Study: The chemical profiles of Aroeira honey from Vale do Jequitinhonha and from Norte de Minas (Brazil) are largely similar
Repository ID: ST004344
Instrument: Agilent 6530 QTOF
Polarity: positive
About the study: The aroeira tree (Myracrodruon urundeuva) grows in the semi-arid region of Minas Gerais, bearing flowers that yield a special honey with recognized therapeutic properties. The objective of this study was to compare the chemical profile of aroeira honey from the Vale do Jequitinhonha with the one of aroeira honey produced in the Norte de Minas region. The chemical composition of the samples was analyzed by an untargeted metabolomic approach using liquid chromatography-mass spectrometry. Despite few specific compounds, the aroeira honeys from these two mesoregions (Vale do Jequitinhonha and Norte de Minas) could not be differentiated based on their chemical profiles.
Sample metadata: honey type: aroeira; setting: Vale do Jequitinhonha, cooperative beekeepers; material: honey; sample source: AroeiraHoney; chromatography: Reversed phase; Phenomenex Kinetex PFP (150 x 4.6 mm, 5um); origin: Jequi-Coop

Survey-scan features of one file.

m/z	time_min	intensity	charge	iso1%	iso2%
690.215	2.57	9.0e3	-	-	-
328.107	2.57	8.9e3	-	-	-
370.084	2.57	6.9e3	2	29	-
244.066	2.57	6.5e3	-	-	-
451.111	2.57	6.2e3	2	48	-
310.097	2.57	6.1e3	-	-	-
258.111	2.57	2.9e4	-	-	-
363.093	2.57	7.6e3	1	29	-
605.178	2.57	7.3e3	2	47	-
160.097	2.58	3.8e4	1	9	-
443.124	2.58	3.5e4	2	39	-
614.182	2.58	7.8e3	2	45	-
232.120	2.58	6.7e3	-	-	-
435.135	2.58	6.4e3	2	41	-
277.090	2.59	2.9e4	-	-	-
695.208	2.59	1.3e4	2	55	-
857.260	2.59	7.7e3	2	68	-
689.212	2.60	3.6e4	-	-	-
148.097	2.60	5.8e3	-	-	-
532.138	2.60	5.5e3	2	36	-
118.087	2.61	3.4e5	1	5	1
851.265	2.61	9.3e3	1	36	-
1036.305	2.61	8.4e3	2	97	-
709.198	2.61	6.7e3	-	-	-
516.161	2.61	5.0e3	1	47	-
776.235	2.62	3.5e4	2	57	-
1028.319	2.62	1.7e4	2	83	-
784.222	2.62	1.2e4	2	57	-
768.245	2.62	6.6e3	2	72	-
1020.328	2.62	5.2e3	2	93	-
620.241	2.63	3.4e5	1	24	7
116.071	2.63	2.5e5	1	6	-
1031.326	2.63	1.2e4	1	52	19
458.187	2.63	1.2e4	1	23	-
644.238	2.63	5.7e3	1	34	-
527.160	2.63	4.3e5	1	18	4
162.113	2.63	1.3e5	1	7	1
524.150	2.63	2.9e4	2	45	-
543.133	2.63	2.0e4	1	23	-
140.069	2.63	1.8e4	-	-	-
482.185	2.63	1.1e4	-	-	-
782.291	2.63	5.9e3	1	37	-
296.126	2.64	7.0e3	-	-	-
184.094	2.64	6.0e3	-	-	-
526.210	2.64	5.7e3	-	-	-
158.118	2.66	7.2e3	-	-	-
547.145	2.66	5.0e3	-	-	-
335.095	2.67	1.4e4	1	16	-
353.093	2.67	7.4e3	2	34	-
362.098	2.68	3.2e4	-	-	-
409.132	2.68	3.0e4	1	16	-
281.071	2.68	1.5e4	2	28	-
497.147	2.68	1.3e4	1	16	9
439.143	2.68	7.4e3	-	-	-
349.072	2.68	5.3e3	-	-	-
277.001	2.68	7.2e3	1	15	17
144.102	2.69	5.6e4	1	9	-
272.066	2.69	2.6e4	2	23	-
168.066	2.69	2.3e4	-	-	-
321.116	2.69	1.7e4	-	-	-
200.124	2.69	7.5e3	-	-	-
559.096	2.69	6.5e3	1	20	-
216.980	2.69	5.4e3	-	-	-
138.056	2.70	7.7e5	1	8	1
160.037	2.70	2.3e4	-	-	-
214.108	2.70	8.3e3	-	-	-
502.155	2.70	4.9e3	1	36	-
260.114	2.71	3.0e5	1	12	-
278.124	2.71	9.1e4	1	13	2
128.071	2.71	1.6e4	1	8	-
349.111	2.71	1.5e4	1	13	-
242.103	2.71	1.4e4	1	18	25
232.120	2.71	1.4e4	-	-	-
116.047	2.71	9.3e3	-	-	-
362.599	2.71	8.2e3	1	13	-
354.105	2.71	5.7e3	-	-	-
300.106	2.72	1.5e4	1	15	-
186.969	2.72	8.1e3	-	-	-
158.997	2.72	6.7e3	-	-	-
130.086	2.73	2.0e4	1	9	-
191.039	2.73	2.0e4	2	17	-
157.008	2.73	7.2e3	-	-	-
200.045	2.73	1.2e4	2	18	-
170.997	2.73	1.0e4	-	-	-
707.221	2.73	7.3e3	1	28	-
385.093	2.73	6.2e3	-	-	-
259.040	2.73	6.2e3	-	-	-
201.007	2.73	5.9e3	-	-	-
110.976	2.74	1.5e4	-	-	-
182.034	2.74	1.0e4	-	-	-
155.021	2.75	5.8e3	1	21	-
292.140	2.79	2.4e4	1	14	-
310.150	2.79	1.2e4	1	19	-
112.051	2.79	7.1e3	-	-	-
296.076	2.80	8.7e3	2	19	-
125.021	2.80	5.4e3	-	-	-
111.045	2.81	1.6e4	-	-	-
115.039	2.81	7.8e3	-	-	-
206.045	2.81	7.5e3	-	-	-
233.064	2.82	8.0e4	1	9	2
215.050	2.82	7.5e3	2	23	-
189.008	2.82	7.2e3	-	-	-
230.055	2.82	6.2e3	2	21	-
139.039	2.83	6.7e3	-	-	-
395.117	2.85	3.8e4	1	15	-
174.969	2.85	5.0e3	-	-	-
363.090	2.87	3.2e4	1	14	-
379.121	2.87	3.0e4	1	17	-
541.174	2.88	2.8e4	1	21	-
108.045	2.88	9.4e3	-	-	-
236.150	2.90	2.3e5	1	11	2
258.129	2.90	5.3e3	-	-	-
435.058	2.90	6.2e3	1	17	-
291.106	2.91	9.4e3	-	-	-
106.066	2.91	6.7e3	-	-	-
347.095	2.92	3.5e4	1	13	-
270.967	2.92	5.2e3	1	14	-
398.203	2.93	5.2e3	-	-	-
144.102	2.95	2.0e4	1	11	-
200.092	2.95	6.5e3	1	12	-
154.087	2.95	1.2e4	-	-	-
345.080	2.96	8.6e3	1	20	-
126.091	2.96	7.1e3	-	-	-
217.119	2.96	5.5e3	-	-	-
217.069	2.98	9.2e3	-	-	-
335.095	2.99	8.7e3	1	13	-
289.090	3.00	1.3e4	1	14	-
118.087	3.00	1.1e4	-	-	-
317.084	3.00	5.3e3	-	-	-
321.116	3.01	2.1e4	1	16	5
305.084	3.01	7.7e3	-	-	-
317.121	3.02	9.5e3	1	17	-
172.098	3.04	5.2e3	1	18	-
377.106	3.06	6.1e3	1	16	-
130.087	3.08	2.5e4	1	7	-
407.117	3.08	7.7e3	1	15	-
136.062	3.10	8.5e4	1	7	-
119.036	3.10	1.0e4	1	10	-
314.086	3.10	6.3e3	-	-	-
245.064	3.11	9.2e3	1	11	-
302.123	3.11	8.7e3	-	-	-
262.129	3.13	1.7e5	1	12	2
280.140	3.13	3.0e4	1	15	3
216.124	3.13	1.8e4	1	16	-
275.074	3.14	1.6e4	1	13	-
234.135	3.14	6.2e3	1	16	-
244.119	3.16	1.2e4	-	-	-
123.056	3.16	8.8e3	1	13	-
124.040	3.18	1.1e4	1	8	-
152.071	3.21	5.8e3	-	-	-
106.066	3.24	7.1e3	-	-	-
301.142	3.25	4.1e4	1	15	-
144.102	3.26	3.0e4	1	12	-
261.095	3.30	7.2e3	-	-	-
172.097	3.33	5.8e3	-	-	-
217.069	3.33	7.4e3	-	-	-
245.064	3.34	1.7e4	1	11	-
146.118	3.35	6.5e3	-	-	-
128.071	3.36	4.9e4	1	7	-
218.139	3.36	1.9e4	1	13	-
124.040	3.36	1.1e4	1	11	-
294.102	3.36	6.3e3	-	-	-
236.150	3.36	5.8e3	-	-	-
442.192	3.36	5.1e3	1	37	-
407.117	3.37	9.7e3	1	15	-
303.070	3.37	9.6e3	1	15	-
383.146	3.37	9.1e3	-	-	-
274.129	3.37	7.6e3	-	-	-
158.118	3.37	5.4e3	-	-	-
256.155	3.37	5.3e3	-	-	-
150.092	3.38	1.3e5	1	10	-
314.085	3.38	6.1e4	1	14	-
238.071	3.38	2.9e4	1	14	-
135.068	3.38	2.5e4	1	12	-
130.050	3.38	1.9e4	-	-	-
256.082	3.38	1.7e4	1	16	-
274.093	3.38	1.6e4	-	-	-
226.071	3.38	7.7e3	-	-	-
363.090	3.38	5.8e3	1	16	-
110.061	3.38	5.7e3	-	-	-
192.066	3.38	5.5e3	-	-	-
338.124	3.39	2.1e4	1	22	4
329.085	3.39	2.1e4	1	15	-
106.065	3.45	6.5e3	-	-	-
106.066	3.61	8.0e3	-	-	-
137.046	3.70	9.0e3	-	-	-
121.051	3.75	1.1e4	-	-	-
338.124	3.79	1.2e4	-	-	-
106.066	3.83	7.5e3	-	-	-
301.142	3.84	3.8e4	1	18	-
130.050	3.90	9.5e3	-	-	-
275.111	3.92	9.8e3	-	-	-
137.046	3.98	8.3e3	-	-	-
106.066	4.00	5.2e3	-	-	-
106.066	4.18	5.8e3	-	-	-
275.111	4.20	5.7e3	1	15	-
136.062	4.28	3.6e4	1	8	-
268.105	4.30	2.1e4	1	16	-
301.142	4.37	3.6e4	1	19	3
106.066	4.37	6.1e3	1	11	-
150.027	4.37	5.9e3	1	17	-
136.062	4.64	4.8e4	1	8	-
268.105	4.64	2.4e4	1	16	-
106.066	4.68	5.5e3	-	-	-
294.155	4.75	1.2e4	1	15	-
327.127	4.78	8.0e3	1	21	-
277.148	4.78	7.2e3	-	-	-
344.135	4.79	1.7e4	1	21	-
326.124	4.80	4.5e4	-	-	-
118.920	4.82	5.3e3	-	-	-
146.060	4.84	2.3e4	1	14	-
147.044	4.96	1.5e4	1	13	-
136.076	4.97	1.2e5	1	9	1
119.050	4.97	2.8e4	-	-	-
182.082	4.97	7.0e3	1	19	-
329.085	4.97	4.8e3	-	-	-
123.044	4.98	6.8e4	1	9	1
165.055	4.98	2.9e4	1	10	2
121.062	4.99	9.0e3	1	12	-
106.065	5.02	4.9e3	-	-	-
149.024	5.03	7.9e4	1	10	1
302.145	5.03	8.7e3	1	18	-
276.145	5.10	4.9e4	-	-	-
242.944	5.10	5.6e3	-	-	-
275.111	5.12	5.3e3	-	-	-
106.065	5.17	5.5e3	-	-	-
301.142	5.18	5.3e4	-	-	-
149.024	5.30	9.3e4	1	11	1
301.142	5.30	6.2e4	1	18	-
106.066	5.30	7.4e3	1	15	-
922.011	5.31	4.1e4	1	21	4
181.097	5.35	4.9e3	-	-	-
146.060	5.41	4.0e4	1	12	-
338.124	5.45	9.5e3	1	27	-
301.142	5.47	5.5e4	1	16	3
106.066	5.47	9.1e3	-	-	-
149.024	5.48	7.8e4	1	10	1
383.146	5.53	9.7e3	1	21	-
152.057	5.54	1.3e4	1	9	-
137.046	5.54	1.0e4	-	-	-
136.931	5.55	7.0e3	-	-	-
289.090	5.57	8.6e3	1	14	-
170.081	5.57	6.3e3	1	11	-
170.082	5.58	6.4e3	1	11	-
149.024	5.60	1.1e5	1	10	1
301.142	5.60	7.9e4	1	18	2
106.066	5.60	9.9e3	-	-	-
121.030	5.60	6.1e3	-	-	-
329.173	5.60	5.3e3	-	-	-
122.096	5.60	5.0e3	-	-	-
121.063	5.61	2.0e4	1	9	-
413.267	5.62	9.2e3	-	-	-
275.111	5.65	1.6e4	1	15	-
144.066	5.65	8.3e3	1	16	-
174.055	5.70	3.0e4	1	13	2
383.146	5.75	5.5e3	-	-	-
232.154	5.80	9.4e3	1	13	-
140.071	5.83	4.8e3	1	15	-
140.070	5.84	6.3e3	1	11	-
301.142	5.88	6.4e4	1	18	3
106.066	5.88	9.6e3	1	10	-
149.024	5.89	8.9e4	1	8	-
121.029	5.89	4.8e3	-	-	-
338.197	5.91	2.4e4	1	18	4
282.171	6.01	8.6e3	1	14	-
121.051	6.08	1.2e4	-	-	-
106.066	6.12	8.5e3	-	-	-
292.118	6.24	2.0e4	1	21	-
160.076	6.27	7.5e4	1	12	-
130.065	6.27	5.6e3	-	-	-
174.149	6.35	1.6e5	1	10	1
106.066	6.46	7.7e3	-	-	-
282.170	6.47	7.1e3	1	20	-
178.087	6.51	1.4e4	1	15	-
265.127	6.51	7.4e3	-	-	-
161.068	6.52	1.0e4	-	-	-
310.130	6.53	1.0e6	1	19	3
328.140	6.53	3.0e5	1	16	3
372.103	6.54	5.4e3	-	-	-
292.118	6.55	6.4e4	1	17	-
282.134	6.55	1.9e4	-	-	-
264.123	6.56	4.9e4	-	-	-
132.081	6.56	1.2e4	-	-	-
109.029	6.56	5.9e3	-	-	-
350.122	6.59	2.3e5	1	16	3
366.094	6.59	1.4e4	1	21	13
529.152	6.59	6.6e3	1	29	-
490.192	6.60	4.8e4	1	23	5
472.182	6.60	1.6e4	-	-	-
118.065	6.60	1.3e4	-	-	-
102.047	6.60	6.3e3	-	-	-
103.055	6.61	5.4e5	1	11	-
121.084	6.61	4.7e5	1	4	-
107.049	6.61	2.2e5	1	8	1
166.086	6.61	1.1e5	1	12	1
131.049	6.61	1.1e5	1	11	1
105.070	6.61	2.6e4	-	-	-
512.174	6.61	2.2e4	1	24	-
369.112	6.61	1.5e4	1	18	4
534.192	6.61	9.9e3	1	25	10
531.166	6.61	8.1e3	1	34	9
106.068	6.61	5.7e3	-	-	-
520.203	6.61	5.4e3	1	27	-
120.089	6.62	1.2e6	-	-	-
149.060	6.62	2.8e4	1	14	-
119.073	6.62	2.4e4	-	-	-
105.045	6.62	1.8e4	1	8	-
204.033	6.62	9.4e3	-	-	-
210.050	6.62	6.6e3	-	-	-
242.100	6.72	7.2e3	-	-	-
220.118	6.72	6.3e3	1	13	-
106.065	6.73	6.6e3	-	-	-
189.066	6.73	4.9e3	-	-	-
302.113	6.83	2.5e4	1	15	-
320.124	6.84	1.3e4	1	19	-
192.102	6.86	4.9e3	1	18	-
175.087	6.87	8.0e3	-	-	-
130.065	6.87	5.8e3	-	-	-
280.118	6.88	1.1e4	1	18	-
266.139	6.88	1.0e4	1	19	-
367.150	6.89	1.2e4	1	22	-
106.065	6.90	8.1e3	-	-	-
150.026	6.90	5.6e3	1	16	-
136.075	6.90	5.6e3	-	-	-
160.076	6.92	5.3e3	-	-	-
389.178	6.95	1.2e4	1	21	4
203.053	6.95	6.0e3	-	-	-
413.267	7.05	8.6e3	-	-	-
136.931	7.05	6.1e3	-	-	-
922.010	7.06	2.4e4	1	25	-
335.124	7.06	8.5e3	1	23	-
106.066	7.06	6.7e3	-	-	-
178.086	7.10	6.3e3	1	12	-
105.070	7.13	1.4e5	1	11	-
122.097	7.14	1.9e4	1	11	-
103.055	7.14	1.0e4	1	14	-
338.195	7.15	9.6e3	-	-	-
338.197	7.16	7.7e3	1	26	-
284.150	7.20	2.0e4	1	18	-
266.139	7.21	4.6e4	1	16	-
227.125	7.24	1.5e4	1	13	-
148.076	7.27	1.3e4	-	-	-
121.064	7.27	8.0e3	-	-	-
186.149	7.27	5.1e3	-	-	-
200.092	7.28	5.9e3	1	19	-
118.919	7.28	4.8e3	-	-	-
154.087	7.29	1.2e4	-	-	-
106.066	7.29	6.3e3	-	-	-
160.075	7.31	4.8e3	-	-	-
170.081	7.32	6.7e3	1	12	-
138.071	7.32	1.9e5	1	9	-
125.040	7.32	1.9e4	1	9	-
121.048	7.32	1.8e4	1	13	-
118.065	7.32	1.2e4	1	12	-
241.144	7.33	1.2e4	1	15	-
184.077	7.33	1.1e4	1	16	-
263.126	7.34	1.8e5	1	14	2
153.091	7.34	9.2e4	1	12	1
503.263	7.34	8.3e3	1	35	7
279.099	7.34	6.5e3	1	18	13
223.133	7.35	3.1e4	1	18	-
135.081	7.35	1.5e4	1	14	-
149.023	7.40	6.5e4	-	-	-
301.142	7.40	4.8e4	1	18	-
106.065	7.40	8.3e3	-	-	-
428.182	7.42	6.0e3	1	28	-
176.107	7.45	6.2e3	-	-	-
395.181	7.45	5.4e3	1	18	-
216.102	7.46	2.6e4	1	17	-
158.060	7.46	1.4e4	-	-	-
130.065	7.46	7.9e3	1	16	-
106.065	7.54	6.6e3	-	-	-
529.154	7.57	2.1e4	1	25	7
367.100	7.57	7.7e3	1	20	-
309.098	7.57	5.0e3	-	-	-
520.203	7.58	5.2e3	1	30	-
300.181	7.69	5.7e4	1	20	3
380.132	7.69	7.2e3	-	-	-
358.150	7.70	5.7e4	1	20	-
340.140	7.70	1.1e5	1	17	4
322.129	7.70	5.0e3	-	-	-
105.070	7.71	6.9e3	-	-	-
220.133	7.72	6.3e3	1	19	-
529.153	7.76	6.7e3	1	23	-
360.106	7.78	8.4e3	1	20	-
261.131	7.80	1.7e4	-	-	-
227.126	7.84	7.3e3	1	15	-
130.065	7.85	6.3e3	1	17	-
157.076	7.86	5.7e3	1	19	-
279.121	7.92	9.1e3	1	22	-
289.119	7.94	1.1e4	-	-	-
108.057	7.95	5.6e3	-	-	-
137.060	7.96	3.7e5	1	8	1
150.092	7.96	3.6e5	1	10	1
179.070	7.96	2.2e5	1	10	1
133.065	7.96	1.1e5	1	12	-
109.065	7.96	6.6e4	1	8	-
135.080	7.96	5.8e4	1	11	-
161.060	7.96	4.9e4	1	10	2
196.097	7.96	2.5e4	1	16	-
